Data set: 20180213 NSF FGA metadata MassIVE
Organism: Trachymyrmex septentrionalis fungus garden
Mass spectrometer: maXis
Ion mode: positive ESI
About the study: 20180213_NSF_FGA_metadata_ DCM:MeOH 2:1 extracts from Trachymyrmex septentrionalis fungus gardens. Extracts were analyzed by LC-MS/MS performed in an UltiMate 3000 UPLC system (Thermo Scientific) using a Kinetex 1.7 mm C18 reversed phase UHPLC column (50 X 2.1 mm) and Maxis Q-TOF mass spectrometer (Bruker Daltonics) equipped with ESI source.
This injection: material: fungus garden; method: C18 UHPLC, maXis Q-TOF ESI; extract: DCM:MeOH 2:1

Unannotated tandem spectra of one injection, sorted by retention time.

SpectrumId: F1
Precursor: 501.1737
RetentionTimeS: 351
msms:
  216.0768: 999
  140.9893: 112
  205.0854: 109
  201.0111: 108
  337.2761: 107
  203.0508: 105
  210.1308: 102
  379.1691: 98
  338.2793: 97
  159.1094: 94

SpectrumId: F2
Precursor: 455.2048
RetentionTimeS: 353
msms:
  215.0681: 999
  425.1954: 192
  246.0839: 178
  455.2082: 176
  216.0723: 157
  257.2465: 120
  313.2789: 119
  106.0728: 118
  176.0466: 114
  133.0973: 110

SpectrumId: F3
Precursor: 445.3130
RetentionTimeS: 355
msms:
  103.1192: 999
  189.0539: 863
  177.0932: 851
  229.0950: 798
  219.1000: 780
  173.1346: 768
  133.0663: 650
  290.1948: 632
  402.2498: 632
  199.1169: 609

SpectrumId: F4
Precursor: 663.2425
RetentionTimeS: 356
msms:
  622.0306: 999
  663.2465: 431
  455.1354: 217
  209.1196: 125
  558.0192: 106
  602.0193: 105
  193.0844: 84
  239.1388: 72
  160.1241: 70
  648.2143: 70

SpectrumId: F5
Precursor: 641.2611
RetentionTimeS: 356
msms:
  209.1185: 999
  181.0519: 394
  181.0955: 347
  602.0222: 240
  639.3156: 201
  148.0821: 181
  238.1818: 177
  609.2472: 173
  227.1274: 172
  210.0933: 167

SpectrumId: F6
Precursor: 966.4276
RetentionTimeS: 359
msms:
  966.4237: 999
  906.3963: 250
  846.4008: 194
  907.4223: 167
  345.2365: 139
  290.1900: 125
  188.2000: 108
  344.2335: 104
  469.2680: 102
  669.2911: 100

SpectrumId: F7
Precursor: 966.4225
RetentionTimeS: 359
msms:
  966.4302: 999
  907.4199: 210
  906.4123: 162
  404.2588: 91
  427.2412: 83
  344.2359: 78
  525.3258: 75
  517.2870: 68
  109.1028: 68
  489.2909: 66

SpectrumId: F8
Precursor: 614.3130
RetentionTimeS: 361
msms:
  180.0651: 999
  181.0765: 278
  105.0721: 276
  596.2926: 209
  162.0529: 191
  181.0522: 186
  193.0888: 175
  220.0931: 168
  131.0870: 157
  337.2480: 157

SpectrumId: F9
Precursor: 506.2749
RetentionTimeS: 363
msms:
  193.0831: 999
  133.0984: 215
  118.0394: 184
  194.0880: 146
  158.1125: 131
  151.0784: 116
  225.1371: 116
  109.1008: 115
  457.3471: 114
  217.1937: 113

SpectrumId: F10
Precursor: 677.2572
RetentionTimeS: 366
msms:
  193.0870: 999
  216.0767: 316
  408.1538: 265
  425.1571: 153
  194.0925: 146
  393.1333: 121
  424.1430: 118
  203.0702: 105
  217.0825: 100
  409.1591: 83

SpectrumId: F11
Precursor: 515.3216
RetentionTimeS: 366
msms:
  515.3225: 999
  297.1794: 354
  209.1150: 229
  155.1114: 212
  241.1494: 190
  264.9626: 189
  429.2920: 184
  107.0490: 170
  159.0887: 167
  140.0718: 160

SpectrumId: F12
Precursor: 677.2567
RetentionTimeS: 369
msms:
  193.0877: 999
  216.0796: 252
  203.0699: 164
  217.0776: 129
  194.0904: 115
  408.1579: 110
  424.1435: 104
  165.0970: 85
  677.2635: 81
  150.0721: 77

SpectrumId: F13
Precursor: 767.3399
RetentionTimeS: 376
msms:
  365.1354: 999
  366.1379: 232
  425.1919: 107
  209.1187: 53
  216.0773: 42
  426.1938: 27
  210.1264: 19
  243.1023: 18
  367.1343: 17

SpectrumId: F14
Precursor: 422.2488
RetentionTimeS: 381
msms:
  209.1178: 999
  181.0913: 252
  194.0953: 204
  178.1019: 200
  216.0782: 170
  147.0796: 144
  144.0893: 142
  251.0860: 142
  363.2296: 142
  192.1915: 132

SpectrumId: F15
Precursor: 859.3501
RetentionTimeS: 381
msms:
  859.3466: 999
  607.2454: 467
  193.0864: 298
  153.0937: 253
  387.1101: 200
  458.1619: 193
  589.7391: 184
  255.1040: 180
  339.1800: 180
  565.5191: 180

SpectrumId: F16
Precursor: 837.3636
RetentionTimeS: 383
msms:
  209.1189: 999
  210.1202: 209
  239.2482: 175
  576.5182: 168
  193.0833: 167
  313.1088: 159
  145.0656: 152
  521.2214: 135
  401.1688: 128
  584.2688: 125

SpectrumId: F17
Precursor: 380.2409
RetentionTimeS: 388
msms:
  380.2427: 999
  268.1179: 350
  106.0796: 246
  119.0857: 183
  319.1877: 160
  222.1125: 155
  304.8466: 143
  205.0353: 138
  278.0433: 136
  335.1929: 134

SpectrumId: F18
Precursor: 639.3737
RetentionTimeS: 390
msms:
  639.3746: 999
  607.3436: 773
  184.0782: 518
  435.2406: 347
  451.2643: 270
  608.3420: 270
  419.2381: 218
  637.3600: 194
  195.1027: 185
  421.2296: 182

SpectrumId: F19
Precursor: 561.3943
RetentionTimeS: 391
msms:
  561.3995: 999
  135.1140: 125
  483.1321: 100
  217.1549: 90
  202.1236: 87
  175.0768: 85
  233.1227: 83
  343.2126: 80
  211.1447: 70
  559.3464: 68

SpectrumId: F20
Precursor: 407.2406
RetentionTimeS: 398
msms:
  407.2426: 999
  295.1114: 273
  347.2227: 247
  235.0932: 179
  348.2092: 160
  109.1051: 120
  149.0939: 119
  195.0973: 115
  149.0607: 111
  335.3305: 89

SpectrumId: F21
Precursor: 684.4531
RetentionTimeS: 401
msms:
  184.0737: 999
  209.1182: 130
  284.2261: 122
  109.0667: 93
  193.0883: 86
  422.2712: 85
  175.1165: 66
  240.0987: 66
  394.2740: 66
  266.2108: 60

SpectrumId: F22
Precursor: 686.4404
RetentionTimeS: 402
msms:
  184.0752: 999
  209.1192: 129
  185.0795: 113
  221.1185: 75
  684.3964: 73
  217.0925: 71
  203.1015: 62
  193.0847: 58
  267.2226: 50
  429.2801: 48

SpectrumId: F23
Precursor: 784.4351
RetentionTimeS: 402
msms:
  184.0729: 999
  350.1889: 173
  337.2746: 162
  185.1304: 128
  350.2206: 91
  209.1928: 90
  499.2982: 90
  201.1319: 78
  199.1434: 77
  146.9851: 72

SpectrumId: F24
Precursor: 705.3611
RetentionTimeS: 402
msms:
  184.0732: 999
  193.0871: 481
  185.0789: 105
  95.0523: 103
  124.9990: 95
  209.1199: 94
  133.0634: 90
  615.3329: 74
  193.0572: 74
  230.1273: 74

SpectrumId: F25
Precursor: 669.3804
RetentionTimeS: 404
msms:
  622.0263: 999
  637.3615: 564
  669.3784: 301
  435.2446: 188
  638.3665: 178
  481.2846: 173
  623.0286: 169
  193.0914: 104
  109.1040: 103
  209.1187: 103

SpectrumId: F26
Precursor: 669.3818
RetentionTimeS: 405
msms:
  622.0299: 999
  637.3458: 206
  623.0259: 166
  209.1185: 144
  621.9804: 111
  541.0122: 97
  558.0136: 96
  415.2368: 92
  258.1732: 86
  139.1134: 82

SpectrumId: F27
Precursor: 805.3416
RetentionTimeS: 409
msms:
  216.0762: 999
  193.0848: 419
  184.0741: 229
  499.1963: 164
  805.3495: 146
  217.0809: 135
  409.1586: 100
  500.1931: 93
  552.2174: 79
  410.1731: 73

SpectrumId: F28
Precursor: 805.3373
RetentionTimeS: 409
msms:
  216.0767: 999
  193.0859: 413
  499.1897: 232
  805.3361: 229
  217.0830: 202
  247.0922: 187
  409.1615: 172
  552.2300: 129
  500.1984: 116
  469.1877: 102

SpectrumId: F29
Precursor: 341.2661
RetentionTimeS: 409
msms:
  341.2672: 999
  303.1209: 149
  133.0956: 145
  294.1261: 145
  204.0585: 134
  163.0739: 129
  256.2633: 123
  135.0849: 117
  178.1204: 112
  233.1295: 110

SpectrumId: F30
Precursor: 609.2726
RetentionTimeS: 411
msms:
  609.2710: 999
  549.2368: 132
  467.3773: 117
  468.3813: 103
  239.2345: 86
  591.2549: 84
  171.1136: 76
  121.1037: 74
  607.3699: 74
  133.1032: 69

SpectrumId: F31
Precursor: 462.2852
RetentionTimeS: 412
msms:
  462.2812: 999
  181.1236: 566
  290.1405: 532
  350.1609: 482
  208.1331: 332
  402.2577: 287
  145.1078: 284
  226.1418: 188
  190.1251: 171
  194.1297: 171

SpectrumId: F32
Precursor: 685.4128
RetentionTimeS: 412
msms:
  653.3901: 999
  685.4144: 824
  621.3637: 636
  435.2405: 468
  654.3922: 341
  655.3918: 232
  209.1186: 210
  411.2697: 199
  622.3668: 198
  682.4553: 197

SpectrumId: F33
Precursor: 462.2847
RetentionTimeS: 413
msms:
  462.2836: 999
  181.1245: 805
  208.1332: 759
  226.1473: 537
  350.1626: 514
  402.2710: 485
  150.1270: 303
  162.1408: 293
  153.1269: 272
  227.1478: 272

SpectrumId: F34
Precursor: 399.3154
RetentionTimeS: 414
msms:
  117.9598: 999
  165.0266: 701
  293.1827: 693
  319.2160: 687
  127.1126: 631
  149.9917: 604
  270.0847: 596
  393.9776: 596
  254.0689: 520
  167.9874: 513

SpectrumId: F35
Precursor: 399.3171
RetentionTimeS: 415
msms:
  133.0699: 999
  175.0454: 831
  175.1469: 816
  225.0844: 777
  251.0976: 747
  113.9659: 740
  145.0999: 717
  163.1545: 679
  319.2104: 648
  136.9298: 625

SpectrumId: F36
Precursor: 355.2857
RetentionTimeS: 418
msms:
  355.2824: 999
  245.2245: 205
  155.0737: 167
  149.1305: 124
  311.1238: 119
  99.0625: 112
  211.1817: 109
  338.3348: 109
  241.1373: 104
  123.1210: 102

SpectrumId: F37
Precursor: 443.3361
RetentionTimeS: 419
msms:
  443.3314: 999
  133.1018: 170
  107.0890: 97
  189.1558: 96
  111.0892: 93
  208.1303: 90
  162.1315: 86
  163.1087: 79
  164.1326: 77
  315.2554: 75

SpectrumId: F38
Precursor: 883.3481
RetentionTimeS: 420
msms:
  630.2446: 999
  193.0847: 482
  631.2433: 427
  355.1551: 410
  209.1205: 285
  570.2227: 252
  221.1189: 212
  571.2273: 185
  216.0766: 166
  194.0911: 110

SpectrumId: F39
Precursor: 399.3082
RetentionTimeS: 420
msms:
  399.3073: 999
  397.2351: 209
  285.1016: 160
  121.1050: 112
  290.9504: 101
  117.9610: 100
  289.0867: 96
  286.1480: 95
  337.2050: 95
  143.0833: 95

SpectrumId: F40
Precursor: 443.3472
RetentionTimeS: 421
msms:
  189.1653: 999
  147.1154: 957
  159.1149: 925
  407.3335: 776
  175.1127: 730
  187.1539: 725
  215.1407: 697
  191.1075: 678
  149.1355: 674
  425.3443: 651

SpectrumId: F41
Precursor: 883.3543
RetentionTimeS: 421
msms:
  209.1177: 999
  630.2449: 906
  570.2122: 483
  193.0855: 445
  355.1589: 414
  631.2635: 414
  221.1192: 222
  357.1631: 205
  191.0665: 202
  269.1501: 177

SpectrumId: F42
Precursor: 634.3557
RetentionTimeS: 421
msms:
  634.3607: 999
  574.3328: 263
  514.3296: 195
  260.1457: 192
  260.1667: 158
  191.0626: 150
  575.3489: 150
  233.1637: 145
  320.1901: 141
  261.0402: 140

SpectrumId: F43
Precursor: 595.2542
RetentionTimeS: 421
msms:
  553.2814: 999
  595.2575: 455
  535.2398: 282
  554.2810: 266
  593.3557: 185
  109.1020: 161
  489.1350: 143
  504.2621: 140
  551.2858: 137
  193.0397: 130

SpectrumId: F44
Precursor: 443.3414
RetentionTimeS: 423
msms:
  443.3382: 999
  149.1356: 105
  161.1335: 104
  163.1508: 99
  185.1036: 85
  168.0924: 75
  175.1196: 74
  205.1262: 72
  273.2636: 69
  209.0683: 68

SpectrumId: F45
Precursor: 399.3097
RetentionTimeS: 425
msms:
  399.3074: 999
  209.1221: 145
  184.0728: 90
  248.0819: 74
  118.0003: 71
  144.0628: 71
  228.1884: 66
  118.0781: 64
  168.0454: 64
  194.0928: 64

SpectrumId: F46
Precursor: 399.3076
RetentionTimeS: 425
msms:
  399.3042: 999
  144.0685: 225
  209.1154: 193
  149.0603: 159
  331.9707: 152
  178.1655: 150
  215.1790: 146
  137.1273: 143
  147.1212: 135
  133.9696: 134

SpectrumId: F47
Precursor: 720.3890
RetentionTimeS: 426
msms:
  720.3806: 999
  660.3604: 399
  209.1187: 306
  286.1744: 300
  717.4495: 232
  623.5112: 210
  216.0766: 206
  293.1996: 176
  155.0743: 168
  304.1898: 164

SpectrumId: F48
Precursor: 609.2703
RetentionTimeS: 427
msms:
  609.2704: 999
  549.2523: 343
  519.2426: 175
  531.2432: 175
  532.2437: 175
  607.2703: 147
  476.2229: 120
  478.2280: 99
  193.0857: 95
  580.2556: 89

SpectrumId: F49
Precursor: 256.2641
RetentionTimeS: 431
msms:
  256.2612: 999
  102.0957: 161
  100.0752: 52
  145.1054: 35
  200.1978: 34
  130.1235: 33
  238.2615: 31
  140.0389: 31
  97.0699: 29
  144.1337: 29

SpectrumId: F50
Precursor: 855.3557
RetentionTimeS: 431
msms:
  193.0884: 999
  602.2540: 812
  381.1344: 447
  855.3520: 445
  587.2217: 360
  571.2276: 311
  283.0204: 297
  205.1263: 280
  181.0892: 237
  425.1551: 219

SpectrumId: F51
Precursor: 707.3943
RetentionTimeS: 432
msms:
  707.4017: 999
  184.0716: 146
  705.3262: 98
  705.4354: 85
  193.0864: 77
  221.0699: 74
  331.1111: 73
  243.1034: 72
  277.1260: 71
  250.1519: 70

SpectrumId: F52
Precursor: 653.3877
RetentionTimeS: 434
msms:
  653.3898: 999
  635.2466: 411
  481.2829: 329
  575.2291: 296
  579.2264: 284
  193.0891: 261
  651.4369: 253
  451.2646: 238
  651.3256: 219
  195.0936: 210

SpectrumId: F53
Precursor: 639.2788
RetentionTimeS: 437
msms:
  561.2504: 999
  639.2847: 813
  579.2548: 291
  621.2858: 214
  209.1247: 173
  622.2760: 170
  193.0839: 163
  562.2603: 160
  187.1530: 136
  137.1380: 131

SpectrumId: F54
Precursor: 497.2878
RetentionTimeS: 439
msms:
  497.2929: 999
  495.2991: 165
  185.0785: 102
  186.0841: 68
  105.0761: 51
  137.0923: 49
  159.0883: 46
  474.1790: 43
  203.1798: 40
  147.1489: 39

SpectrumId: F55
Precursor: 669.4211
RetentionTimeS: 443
msms:
  669.4244: 999
  451.2715: 307
  622.0282: 266
  497.3085: 232
  209.1134: 129
  397.2560: 107
  194.0947: 92
  217.1642: 92
  193.0900: 89
  667.4525: 84

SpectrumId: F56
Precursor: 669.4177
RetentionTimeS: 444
msms:
  669.4202: 999
  451.2701: 353
  497.3055: 200
  452.2651: 124
  622.0298: 111
  209.1144: 95
  193.0876: 88
  195.1054: 78
  241.1424: 63
  397.2693: 53

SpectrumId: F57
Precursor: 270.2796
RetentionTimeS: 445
msms:
  118.0885: 999
  177.0994: 961
  161.0810: 882
  188.1101: 863
  128.1078: 757
  195.1351: 747
  158.1561: 737
  187.1160: 728
  162.1029: 718
  215.1379: 718

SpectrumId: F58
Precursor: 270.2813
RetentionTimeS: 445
msms:
  270.2802: 999
  210.0951: 224
  225.1019: 167
  200.2012: 157
  133.1560: 148
  260.1205: 142
  239.1230: 139
  228.1569: 135
  157.0971: 124
  248.1172: 61

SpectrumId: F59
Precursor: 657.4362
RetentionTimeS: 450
msms:
  267.1235: 999
  323.1856: 931
  163.1138: 242
  490.2034: 236
  415.1830: 214
  471.2343: 187
  324.1884: 174
  527.3011: 158
  605.2414: 148
  149.0612: 141

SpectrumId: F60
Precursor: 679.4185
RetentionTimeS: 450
msms:
  679.4175: 999
  677.3336: 80
  677.4415: 67
  425.2280: 66
  444.1965: 59
  147.1121: 55
  497.3061: 55
  313.2717: 55
  229.1498: 54
  251.0499: 52
